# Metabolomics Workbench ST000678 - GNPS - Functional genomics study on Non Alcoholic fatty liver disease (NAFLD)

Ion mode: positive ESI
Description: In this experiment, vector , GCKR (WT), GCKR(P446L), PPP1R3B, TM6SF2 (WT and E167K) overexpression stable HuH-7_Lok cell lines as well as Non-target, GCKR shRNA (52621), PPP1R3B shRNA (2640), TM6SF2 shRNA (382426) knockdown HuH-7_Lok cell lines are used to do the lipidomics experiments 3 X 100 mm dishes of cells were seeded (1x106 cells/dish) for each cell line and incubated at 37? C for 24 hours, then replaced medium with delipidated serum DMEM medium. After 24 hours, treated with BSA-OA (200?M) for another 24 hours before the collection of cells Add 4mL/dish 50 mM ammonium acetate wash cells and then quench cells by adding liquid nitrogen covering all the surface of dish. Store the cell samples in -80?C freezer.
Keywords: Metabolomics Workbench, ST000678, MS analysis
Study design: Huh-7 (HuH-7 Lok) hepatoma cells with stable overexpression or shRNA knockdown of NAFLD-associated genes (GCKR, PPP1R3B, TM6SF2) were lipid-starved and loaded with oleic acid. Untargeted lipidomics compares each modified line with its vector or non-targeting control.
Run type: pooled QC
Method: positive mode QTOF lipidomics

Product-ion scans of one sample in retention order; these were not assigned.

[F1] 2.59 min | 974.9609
'974.962': 69 | '966.448': 4 | '660.288': 4 | '659.287': 71 | '657.345': 1 | '656.338': 2
'655.337': 3 | '654.328': 23 | '641.313': 1 | '640.315': 4 | '639.309': 8 | '638.309': 13
'637.306': 100 | '582.247': 2 | '581.243': 16 | '525.182': 2

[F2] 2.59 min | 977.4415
'977.440': 79 | '662.297': 1 | '661.291': 2 | '660.294': 7 | '659.288': 100 | '640.320': 1
'639.308': 2 | '638.309': 2

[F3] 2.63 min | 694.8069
'694.804': 92 | '693.144': 6 | '692.584': 1 | '686.785': 1 | '686.289': 46 | '658.263': 2
'656.279': 35 | '654.334': 3 | '638.313': 2 | '637.306': 100 | '628.248': 2 | '581.243': 40
'579.535': 97 | '525.179': 10 | '407.256': 2 | '393.088': 2 | '337.027': 2 | '59.063': 23

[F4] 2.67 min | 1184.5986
'1184.605': 51 | '654.332': 3 | '637.306': 9 | '548.301': 11 | '531.275': 100 | '411.181': 3
'397.202': 5 | '307.117': 2 | '263.128': 1 | '119.085': 2

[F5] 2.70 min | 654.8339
'654.833': 3 | '638.313': 42 | '637.307': 100 | '582.249': 12 | '581.245': 56 | '526.182': 2
'525.182': 16 | '469.119': 3 | '393.087': 5 | '337.025': 5

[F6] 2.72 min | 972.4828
'972.485': 26 | '655.337': 2 | '654.334': 31 | '638.309': 7 | '637.306': 100 | '581.244': 14
'525.180': 2

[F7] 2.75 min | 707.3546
'707.358': 100 | '689.460': 1 | '649.436': 1 | '647.416': 1 | '647.353': 1 | '647.213': 1
'637.322': 2 | '637.300': 1 | '589.144': 1 | '429.241': 4 | '185.077': 1 | '184.072': 8
'177.138': 1 | '71.062': 13 | '69.047': 2

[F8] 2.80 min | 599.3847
'599.380': 100 | '531.271': 27 | '526.292': 12 | '470.229': 60 | '411.173': 2 | '397.199': 3
'371.228': 2 | '364.188': 18 | '321.324': 3 | '304.288': 3 | '303.290': 3 | '263.128': 2
'235.166': 2 | '219.174': 7 | '163.110': 3 | '119.085': 5 | '107.049': 2 | '69.046': 3

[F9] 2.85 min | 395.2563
'395.254': 100 | '321.229': 4 | '321.211': 14 | '151.090': 1 | '135.082': 1 | '89.115': 1

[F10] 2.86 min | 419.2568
'419.262': 100 | '149.024': 11 | '59.066': 3

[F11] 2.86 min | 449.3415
'449.339': 100 | '432.304': 5 | '431.338': 6 | '408.269': 3 | '366.179': 1 | '348.235': 13
'347.232': 3 | '301.139': 4 | '143.154': 1 | '123.036': 1 | '59.062': 45

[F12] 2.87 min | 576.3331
'576.335': 65 | '574.534': 2 | '559.384': 2 | '559.310': 2 | '531.276': 100 | '413.300': 2
'411.185': 6 | '397.199': 12 | '307.118': 2 | '280.164': 3 | '279.165': 1 | '279.136': 3
'263.128': 12 | '247.135': 1 | '243.104': 2 | '235.149': 1 | '133.065': 5 | '119.086': 23

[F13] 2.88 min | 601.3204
'601.327': 100 | '584.469': 1 | '584.406': 6 | '541.334': 2 | '541.268': 4 | '541.150': 2
'533.294': 3 | '416.249': 4 | '415.243': 4 | '379.284': 8 | '133.082': 1 | '71.062': 25

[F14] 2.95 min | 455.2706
'455.268': 72 | '414.270': 3 | '395.248': 21 | '377.233': 2 | '339.226': 2 | '335.223': 1
'335.212': 1 | '321.210': 100 | '320.188': 1 | '59.064': 1

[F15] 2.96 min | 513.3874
'513.383': 52 | '504.871': 38 | '496.417': 44 | '496.386': 9 | '477.249': 36 | '455.281': 21
'453.209': 100 | '453.168': 4 | '379.282': 8 | '379.170': 27 | '328.206': 35 | '327.197': 14
'321.207': 32 | '221.139': 6 | '156.963': 17 | '134.088': 7 | '133.088': 14 | '89.060': 9

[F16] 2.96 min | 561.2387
'561.237': 100 | '336.184': 1 | '159.076': 1 | '147.118': 1

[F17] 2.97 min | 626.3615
'626.359': 100 | '566.272': 2 | '564.238': 1 | '563.310': 1 | '184.071': 1 | '88.113': 13

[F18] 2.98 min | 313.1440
'313.148': 69 | '296.197': 2 | '281.242': 5 | '271.145': 4 | '263.244': 4 | '239.070': 6
'212.094': 3 | '205.084': 32 | '149.024': 100 | '147.116': 3 | '91.055': 77 | '59.064': 10

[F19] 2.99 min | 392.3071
'357.314': 2 | '280.180': 3 | '280.162': 11 | '279.166': 2 | '279.150': 4 | '250.200': 9
'234.215': 4 | '234.203': 10 | '206.203': 2 | '205.083': 3 | '204.191': 7 | '179.090': 4
'168.036': 8 | '167.033': 16 | '151.101': 2 | '150.025': 42 | '149.022': 100 | '57.074': 3

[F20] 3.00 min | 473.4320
'473.430': 100 | '455.353': 2 | '88.112': 83 | '88.074': 2 | '59.063': 6

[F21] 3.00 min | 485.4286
'485.430': 100 | '425.130': 6 | '343.215': 3 | '339.309': 3 | '324.233': 25 | '134.064': 7
'133.068': 8 | '100.109': 34 | '71.059': 13 | '59.066': 1 | '59.060': 1

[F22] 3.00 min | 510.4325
'510.437': 100 | '493.409': 57 | '283.194': 2 | '283.177': 2 | '184.075': 4 | '133.085': 6
'125.137': 4 | '125.102': 5 | '89.060': 7 | '88.116': 6 | '71.082': 1

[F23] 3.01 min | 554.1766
'554.175': 30 | '537.152': 11 | '519.139': 5 | '503.105': 1 | '445.120': 3 | '429.090': 1
'420.186': 2 | '371.100': 100 | '369.917': 3 | '355.069': 63 | '341.018': 3 | '297.084': 5
'281.052': 17 | '266.998': 16 | '250.977': 1 | '223.062': 23 | '207.029': 8 | '73.049': 2

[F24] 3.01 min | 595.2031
'595.200': 100 | '535.336': 2 | '317.123': 4 | '317.111': 5 | '317.095': 2 | '59.062': 17

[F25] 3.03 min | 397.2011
'397.205': 100 | '379.292': 3 | '379.277': 8 | '263.133': 36 | '256.969': 5 | '239.140': 2
'210.110': 6 | '157.100': 5 | '133.074': 3 | '119.085': 31 | '119.031': 5 | '83.048': 9
'69.034': 1 | '59.062': 3

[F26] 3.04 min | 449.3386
'449.343': 100 | '414.375': 5 | '414.350': 24 | '396.338': 3 | '389.250': 6 | '386.353': 7
'259.175': 1 | '88.125': 10 | '59.062': 47 | '58.887': 2

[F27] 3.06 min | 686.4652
'686.464': 26 | '669.335': 37 | '669.297': 7 | '668.425': 4 | '613.308': 5 | '408.337': 4
'408.308': 100 | '406.292': 7 | '391.301': 4 | '391.284': 26 | '362.300': 12 | '301.144': 15
'279.154': 10 | '266.166': 10 | '250.177': 27 | '248.154': 5 | '221.177': 30 | '149.024': 5

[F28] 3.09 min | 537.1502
'501.162': 19 | '496.189': 58 | '477.259': 94 | '477.235': 76 | '476.914': 38 | '463.245': 37
'416.034': 18 | '371.104': 100 | '355.064': 54 | '355.046': 16 | '281.054': 39 | '223.058': 47

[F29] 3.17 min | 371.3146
'355.083': 12 | '355.070': 67 | '354.353': 69 | '330.248': 100 | '329.242': 42 | '313.262': 7
'268.259': 8 | '267.010': 24 | '266.993': 16 | '259.184': 22 | '228.094': 7 | '171.106': 9
'157.104': 6 | '147.065': 22 | '129.053': 50 | '88.111': 4 | '73.045': 18 | '59.063': 73

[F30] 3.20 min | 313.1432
'296.204': 10 | '253.160': 3 | '239.074': 7 | '237.144': 2 | '226.122': 4 | '212.130': 8
'212.100': 3 | '205.085': 28 | '183.058': 4 | '149.023': 100 | '133.093': 2 | '110.058': 3
'95.083': 2 | '93.072': 2 | '91.054': 59 | '65.042': 3 | '59.062': 2 | '57.073': 2

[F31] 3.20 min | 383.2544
'383.255': 100 | '366.292': 2 | '365.320': 2 | '341.229': 3 | '324.226': 4 | '323.226': 84
'309.199': 1 | '301.143': 8 | '291.269': 3 | '273.255': 2 | '159.114': 1 | '157.100': 1
'107.085': 1

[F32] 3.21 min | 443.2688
'443.267': 68 | '408.262': 2 | '383.247': 31 | '365.240': 2 | '341.242': 3 | '324.231': 3
'323.225': 100 | '309.208': 50 | '112.993': 1

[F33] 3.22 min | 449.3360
'449.338': 100 | '408.320': 2 | '407.254': 2 | '393.079': 3 | '393.049': 3 | '389.259': 28
'389.221': 1 | '372.087': 1 | '367.283': 78 | '366.119': 1 | '348.277': 1 | '315.230': 5
'315.207': 1 | '307.249': 6 | '171.149': 2 | '104.992': 8 | '59.063': 39

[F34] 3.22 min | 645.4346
'645.435': 39 | '628.495': 3 | '585.408': 2 | '585.384': 2 | '408.313': 1 | '367.280': 19
'361.143': 2 | '301.170': 1 | '301.140': 100 | '301.070': 2 | '221.172': 1 | '219.169': 2
'177.093': 3 | '177.083': 2 | '133.089': 3

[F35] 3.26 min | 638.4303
'638.426': 100 | '636.383': 1 | '621.529': 1 | '621.309': 1 | '621.299': 2 | '603.569': 1
'603.540': 3 | '582.300': 2 | '582.253': 13 | '581.268': 1 | '581.242': 1 | '578.345': 1
'526.199': 1 | '526.167': 3 | '525.189': 1 | '339.308': 1 | '337.027': 1 | '59.063': 15

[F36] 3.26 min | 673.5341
'673.534': 87 | '638.459': 2 | '631.524': 1 | '613.509': 12 | '389.260': 8 | '367.284': 20
'329.243': 100

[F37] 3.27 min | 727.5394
'727.545': 20 | '689.498': 2 | '685.520': 2 | '668.503': 3 | '667.593': 1 | '667.518': 100
'665.403': 1 | '607.500': 16 | '443.269': 16 | '383.246': 6 | '329.250': 1 | '323.224': 9
'309.209': 9

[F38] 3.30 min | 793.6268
'793.629': 49 | '776.464': 1 | '776.410': 2 | '730.441': 5 | '711.485': 2 | '608.272': 2
'408.299': 100 | '391.287': 1 | '362.304': 6 | '329.246': 1 | '294.168': 1 | '266.172': 7
'250.178': 14 | '249.170': 1 | '222.179': 1 | '221.176': 15 | '220.167': 2 | '136.043': 3

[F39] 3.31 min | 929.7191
'912.768': 14 | '912.510': 35 | '911.642': 28 | '869.567': 20 | '869.544': 20 | '869.492': 14
'809.448': 57 | '787.458': 26 | '765.486': 19 | '708.342': 12 | '651.482': 18 | '630.587': 17
'630.544': 100 | '629.549': 23 | '604.538': 70 | '603.528': 67 | '413.258': 28 | '385.265': 18

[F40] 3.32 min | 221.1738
'204.061': 50 | '203.109': 87 | '179.102': 47 | '175.148': 64 | '161.090': 100 | '161.007': 33
'153.093': 33 | '143.053': 79 | '143.024': 84 | '137.096': 90 | '137.059': 36 | '133.100': 30
'123.080': 39 | '121.067': 51 | '119.088': 57 | '101.005': 35 | '98.980': 26 | '82.999': 32

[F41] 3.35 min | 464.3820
'464.380': 100 | '447.156': 2 | '447.128': 3 | '447.098': 9 | '429.352': 2 | '429.337': 2
'429.247': 2 | '429.100': 6 | '429.082': 11 | '423.322': 24 | '405.227': 6 | '343.016': 3
'341.017': 11 | '297.273': 2 | '223.061': 18 | '207.032': 10 | '185.090': 2 | '74.097': 29

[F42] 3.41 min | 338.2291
'321.317': 7 | '321.268': 11 | '280.194': 4 | '280.096': 2 | '279.159': 11 | '255.146': 4
'254.158': 2 | '237.144': 8 | '236.138': 6 | '149.017': 11 | '88.115': 1 | '84.077': 4
'60.083': 28 | '60.065': 16 | '59.063': 100

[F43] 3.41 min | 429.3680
'429.370': 100 | '383.328': 12 | '59.062': 60

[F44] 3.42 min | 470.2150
'470.214': 100 | '453.251': 5 | '453.224': 6 | '435.404': 2 | '411.185': 4 | '410.275': 10
'393.254': 2 | '350.249': 17 | '349.242': 5 | '337.217': 5 | '335.180': 64 | '247.130': 4
'198.049': 4 | '180.942': 4 | '148.905': 1 | '113.058': 3 | '100.114': 5 | '88.115': 2

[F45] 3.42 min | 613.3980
'613.404': 100 | '596.486': 15 | '553.263': 19 | '553.224': 4 | '484.262': 6 | '484.240': 2
'413.278': 6 | '335.128': 25 | '322.142': 6 | '301.145': 14 | '219.177': 35 | '179.103': 15
'163.114': 2

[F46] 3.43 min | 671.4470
'671.452': 27 | '393.343': 1 | '393.297': 100 | '301.142': 11

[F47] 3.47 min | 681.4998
'681.493': 100 | '672.975': 10 | '670.846': 2 | '664.459': 10 | '664.423': 1 | '605.496': 1
'552.332': 1 | '546.831': 1 | '397.234': 1 | '333.776': 1 | '291.210': 1 | '291.189': 1
'243.148': 1 | '221.137': 1 | '177.115': 2 | '133.082': 2 | '89.058': 1

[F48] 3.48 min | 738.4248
'721.515': 13 | '721.490': 19 | '720.499': 13 | '678.286': 6 | '678.183': 6 | '637.306': 85
'413.264': 20 | '348.325': 12 | '348.285': 14 | '348.227': 27 | '219.168': 7 | '185.072': 7
'184.074': 100 | '102.126': 67 | '102.110': 10 | '101.109': 7 | '101.071': 10 | '88.125': 7

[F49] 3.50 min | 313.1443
'313.146': 81 | '296.200': 4 | '295.196': 7 | '271.936': 7 | '271.246': 3 | '239.066': 8
'212.144': 4 | '205.086': 37 | '181.092': 2 | '149.022': 100 | '147.114': 4 | '119.089': 3
'91.960': 2 | '91.054': 54 | '88.111': 2 | '84.084': 2 | '65.041': 3 | '59.063': 3

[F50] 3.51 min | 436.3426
'436.342': 100 | '419.367': 7 | '401.357': 1 | '401.332': 5 | '395.100': 2 | '391.284': 54
'383.356': 1 | '378.290': 2 | '377.128': 7 | '353.186': 1 | '279.159': 5 | '279.144': 1
'261.160': 2 | '261.142': 2 | '261.043': 2 | '167.033': 9 | '149.022': 40 | '71.089': 1

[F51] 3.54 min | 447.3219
'447.318': 100 | '430.399': 2 | '429.097': 5 | '412.314': 7 | '406.226': 2 | '403.227': 2
'387.374': 3 | '387.260': 11 | '387.237': 2 | '386.985': 4 | '365.298': 2 | '308.995': 3
'280.958': 6 | '277.210': 2 | '223.072': 3 | '193.099': 2 | '149.030': 2 | '59.062': 27

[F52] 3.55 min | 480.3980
'480.393': 59 | '463.400': 100 | '462.243': 6 | '445.365': 12 | '439.314': 3 | '427.348': 13
'414.266': 3 | '371.094': 4 | '315.226': 3 | '281.049': 4 | '239.148': 7 | '177.105': 6
'167.991': 11 | '151.097': 3 | '149.043': 4 | '89.115': 13 | '89.057': 3 | '88.113': 40

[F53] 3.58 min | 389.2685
'389.272': 64 | '372.321': 56 | '279.161': 12 | '277.149': 6 | '261.147': 6 | '260.194': 7
'259.193': 4 | '167.033': 18 | '149.022': 100 | '147.065': 7 | '130.059': 10 | '129.125': 4
'129.054': 16 | '111.117': 8 | '101.061': 4 | '71.086': 5 | '69.072': 7 | '57.074': 4

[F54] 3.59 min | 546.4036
'546.397': 100 | '529.392': 9 | '529.363': 20 | '511.388': 1 | '465.257': 2 | '463.249': 2
'403.230': 6 | '335.259': 3 | '291.227': 6 | '247.205': 2 | '245.135': 1 | '165.089': 2

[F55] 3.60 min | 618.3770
'618.377': 100 | '616.443': 1 | '601.390': 11 | '583.414': 11 | '536.384': 4 | '455.343': 5
'213.111': 8 | '88.117': 4 | '88.111': 11

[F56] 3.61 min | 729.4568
'729.457': 100 | '712.593': 2 | '712.562': 6 | '712.369': 2 | '711.465': 2 | '673.404': 12
'667.177': 2 | '617.330': 10 | '339.341': 2 | '339.182': 3 | '339.144': 2 | '219.171': 3
'59.063': 7

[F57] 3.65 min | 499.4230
'499.424': 100 | '490.854': 3 | '482.393': 2 | '482.369': 1 | '481.185': 2 | '464.396': 1
'464.371': 2 | '458.284': 4 | '455.264': 2 | '439.299': 6 | '439.212': 2 | '413.253': 8
'408.259': 4 | '373.983': 5 | '372.967': 2 | '323.224': 2 | '221.072': 2 | '59.062': 21

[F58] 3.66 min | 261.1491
'226.156': 13 | '200.055': 6 | '160.008': 28 | '159.034': 45 | '158.994': 25 | '141.037': 11
'140.002': 37 | '99.977': 18 | '98.977': 100 | '88.113': 29

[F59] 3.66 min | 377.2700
'377.270': 26 | '360.318': 13 | '342.307': 18 | '341.312': 2 | '336.229': 1 | '317.016': 1
'279.157': 21 | '268.271': 5 | '261.049': 4 | '256.963': 7 | '217.053': 2 | '167.033': 26
'149.022': 100 | '121.029': 3 | '95.092': 1 | '71.087': 1 | '57.071': 2

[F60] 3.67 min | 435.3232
'435.329': 100 | '400.336': 5 | '376.120': 5 | '375.257': 15 | '269.121': 4 | '212.082': 10
'157.085': 2 | '88.113': 3 | '59.063': 26

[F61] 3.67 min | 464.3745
'464.369': 96 | '447.286': 100 | '429.080': 9 | '423.322': 17 | '417.317': 3 | '341.018': 1
'267.257': 1 | '223.067': 5 | '195.140': 2 | '181.025': 8 | '88.113': 14 | '74.098': 32
'71.091': 1

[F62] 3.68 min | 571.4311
'571.432': 100 | '562.908': 20 | '460.037': 5 | '428.265': 5 | '413.261': 32 | '341.341': 6
'293.194': 1 | '177.107': 4 | '133.086': 6 | '131.067': 2 | '89.057': 2 | '59.062': 1

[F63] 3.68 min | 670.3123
'670.304': 25 | '653.281': 100 | '597.219': 25 | '541.155': 10 | '329.095': 1

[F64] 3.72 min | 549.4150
'549.416': 100 | '540.909': 41 | '532.287': 14 | '532.267': 11 | '491.264': 4 | '489.253': 53
'489.224': 6 | '406.248': 12 | '318.100': 3 | '317.110': 14 | '265.157': 3 | '265.000': 4
'204.981': 12 | '199.122': 5 | '160.996': 2 | '133.084': 4 | '119.092': 2 | '89.061': 6

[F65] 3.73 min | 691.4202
'691.418': 39 | '413.264': 100 | '301.141': 32

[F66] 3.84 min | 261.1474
'226.151': 3 | '208.104': 10 | '201.059': 27 | '201.030': 10 | '160.034': 37 | '159.999': 18
'159.035': 16 | '159.003': 5 | '158.993': 11 | '141.012': 8 | '141.002': 4 | '140.003': 43
'121.043': 2 | '99.978': 21 | '99.974': 8 | '98.974': 100 | '54.987': 4

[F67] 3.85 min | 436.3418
'436.345': 100 | '419.365': 1 | '419.302': 2 | '401.357': 2 | '401.339': 3 | '391.284': 51
'377.130': 4 | '294.200': 2 | '279.158': 7 | '278.210': 4 | '261.152': 4 | '261.046': 1
'249.211': 3 | '217.057': 2 | '167.033': 8 | '149.022': 37 | '113.132': 2 | '71.086': 1

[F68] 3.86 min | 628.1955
'628.196': 76 | '611.175': 7 | '593.160': 8 | '577.123': 1 | '445.120': 24 | '429.089': 13
'389.113': 2 | '371.100': 100 | '355.069': 75 | '341.018': 14 | '297.083': 7 | '281.050': 16
'266.999': 16 | '241.072': 4 | '223.064': 21 | '207.033': 5 | '149.046': 1 | '73.048': 2

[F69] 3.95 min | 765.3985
'765.401': 25 | '748.372': 100 | '580.540': 1 | '542.208': 22 | '486.144': 3 | '378.184': 4
'322.122': 2 | '294.088': 3

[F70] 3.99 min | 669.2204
'669.225': 100 | '652.321': 3 | '651.329': 2 | '633.336': 2 | '611.151': 2 | '609.298': 3
'609.246': 2 | '609.218': 2 | '596.353': 1 | '414.268': 1 | '413.262': 9 | '279.196': 1
'279.142': 2 | '279.120': 1 | '279.097': 15 | '219.173': 8 | '184.074': 2 | '59.062': 12

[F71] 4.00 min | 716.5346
'716.531': 100 | '714.270': 1 | '699.513': 1 | '699.440': 1 | '699.377': 1 | '698.518': 4
'601.519': 1 | '575.499': 2 | '503.304': 1 | '503.284': 4 | '413.266': 2 | '391.286': 1
'326.335': 1 | '325.334': 1 | '324.336': 1 | '184.074': 2 | '177.090': 11 | '133.062': 1

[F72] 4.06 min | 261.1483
'201.049': 21 | '160.002': 47 | '159.037': 13 | '158.995': 19 | '149.026': 64 | '141.003': 35
'140.011': 18 | '140.002': 6 | '121.023': 11 | '99.981': 30 | '98.975': 100 | '74.095': 4

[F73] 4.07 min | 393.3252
'281.166': 12 | '280.161': 8 | '279.160': 2 | '263.156': 3 | '262.152': 2 | '169.039': 10
'168.037': 13 | '167.033': 12 | '151.028': 61 | '150.026': 94 | '149.023': 100 | '122.031': 1
'121.028': 2 | '114.136': 3 | '113.132': 3 | '72.090': 2 | '71.087': 5 | '57.072': 4

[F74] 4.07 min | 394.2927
'394.292': 99 | '282.168': 15 | '281.165': 11 | '280.164': 3 | '264.154': 3 | '263.155': 4
'262.148': 3 | '170.042': 7 | '169.038': 16 | '168.036': 10 | '167.034': 7 | '152.030': 37
'151.028': 100 | '150.026': 86 | '149.022': 65 | '114.135': 3 | '113.132': 5 | '71.088': 5
